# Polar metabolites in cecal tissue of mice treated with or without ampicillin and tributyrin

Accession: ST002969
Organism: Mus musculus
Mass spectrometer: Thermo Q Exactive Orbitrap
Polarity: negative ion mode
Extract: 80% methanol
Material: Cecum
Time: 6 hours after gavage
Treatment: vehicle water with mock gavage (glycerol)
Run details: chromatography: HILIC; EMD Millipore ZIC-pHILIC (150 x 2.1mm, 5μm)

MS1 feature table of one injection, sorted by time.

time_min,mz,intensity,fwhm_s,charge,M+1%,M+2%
7.64,280.236,2.9e4,15,-,-,-
7.64,227.202,2.8e4,13,-,-,-
7.65,463.192,1.4e5,15,1,21,8
7.67,332.084,8.2e4,17,-,-,-
7.67,294.993,5.1e4,33,-,-,-
7.70,103.040,1.9e5,15,-,-,-
7.70,138.031,4.6e4,19,-,-,-
7.70,238.075,4.3e4,34,-,-,-
7.70,94.041,4.0e4,42,-,-,-
7.74,114.936,2.1e5,10,-,-,-
7.74,122.036,1.3e5,12,-,-,-
7.74,93.009,7.2e4,15,-,-,-
7.74,135.066,5.2e4,17,-,-,-
7.74,108.040,4.0e4,35,-,-,-
7.77,73.019,2.4e5,17,-,-,-
7.77,61.008,1.5e5,12,-,-,-
7.77,60.978,7.6e4,10,-,-,-
7.77,167.058,4.8e4,48,-,-,-
7.77,111.975,4.1e4,33,-,-,-
7.77,100.041,2.8e4,12,-,-,-
7.77,212.094,2.7e4,17,-,-,-
7.80,181.072,7.7e4,15,-,-,-
7.80,296.617,4.7e4,15,-,-,-
7.80,60.962,3.8e4,25,-,-,-
7.80,168.050,3.7e4,14,-,-,-
7.80,138.056,2.7e4,19,-,-,-
7.83,115.040,2.1e5,50,-,-,-
7.83,107.038,4.4e4,19,-,-,-
7.83,146.055,4.1e4,23,-,-,-
7.83,89.044,3.2e4,33,-,-,-
7.86,103.040,3.0e5,10,1,6,-
7.86,74.033,4.7e4,25,-,-,-
7.86,97.030,4.5e4,52,-,-,-
7.86,125.900,3.5e4,23,-,-,-
7.87,464.171,7.0e4,14,1,21,3
7.90,69.009,1.0e5,27,-,-,-
7.90,159.030,8.0e4,31,-,-,-
7.90,94.005,5.8e4,31,-,-,-
7.90,170.082,4.3e4,40,-,-,-
7.90,193.035,3.0e4,14,-,-,-
7.93,165.056,6.9e4,23,-,-,-
7.93,90.028,3.2e4,14,-,-,-
7.96,61.008,1.6e5,10,-,-,-
7.96,110.958,5.8e4,21,-,-,-
7.96,60.931,5.7e4,6,-,-,-
7.99,73.019,2.4e5,8,-,-,-
7.99,112.017,3.5e4,8,-,-,-
7.99,315.124,3.1e4,15,-,-,-
8.02,120.020,3.7e4,8,-,-,-
8.02,59.025,2.8e4,21,-,-,-
8.02,140.035,2.8e4,8,-,-,-
8.06,73.019,2.2e5,8,-,-,-
8.06,114.936,1.8e5,6,-,-,-
8.06,122.025,7.8e4,37,-,-,-
8.06,311.050,7.1e4,19,-,-,-
8.06,114.056,6.7e4,77,-,-,-
8.06,153.031,4.7e4,8,-,-,-
8.06,200.002,4.2e4,25,-,-,-
8.06,244.059,3.4e4,17,-,-,-
8.06,245.078,3.1e4,17,-,-,-
8.06,443.075,2.8e5,23,1,17,-
8.06,454.150,1.5e5,19,1,19,3
8.06,494.122,1.4e5,15,-,-,-
8.06,509.114,7.9e4,15,1,19,5
8.06,442.079,6.9e4,23,-,-,-
8.06,525.088,6.4e4,15,-,-,-
8.09,279.039,1.7e5,19,1,11,35
8.09,200.056,9.3e4,17,-,-,-
8.09,265.044,5.4e4,19,-,-,-
8.09,60.931,5.2e4,10,-,-,-
8.09,125.900,4.8e4,17,-,-,-
8.09,112.017,4.0e4,6,-,-,-
8.09,61.054,3.3e4,92,-,-,-
8.09,435.089,3.0e4,8,-,-,-
8.10,481.194,1.5e5,23,1,26,-
8.12,102.056,2.5e5,149,-,-,-
8.12,306.058,1.7e5,23,1,8,-
8.12,105.936,3.1e4,13,-,-,-
8.12,85.004,3.0e4,31,-,-,-
8.12,220.028,2.9e4,15,-,-,-
8.15,60.978,1.5e5,8,-,-,-
8.15,121.030,1.2e5,42,-,-,-
8.15,303.233,7.8e4,214,-,-,-
8.15,170.997,7.8e4,81,-,-,-
8.15,119.035,3.4e4,19,-,-,-
8.15,141.019,2.7e4,35,-,-,-
8.16,487.237,2.1e5,23,1,28,4
8.19,146.036,4.8e4,12,-,-,-
8.19,225.089,2.8e4,10,-,-,-
8.22,172.098,6.3e4,35,-,-,-
8.22,125.024,3.8e4,27,-,-,-
8.22,379.100,3.7e4,12,-,-,-
8.22,137.941,3.3e4,21,-,-,-
8.25,66.010,2.0e5,8,-,-,-
8.25,98.025,1.2e5,92,-,-,-
8.25,69.009,9.9e4,10,-,-,-
8.25,93.009,7.5e4,6,-,-,-
8.25,67.030,5.6e4,11,-,-,-
8.25,133.014,3.9e4,96,-,-,-
8.25,133.041,3.7e4,8,-,-,-
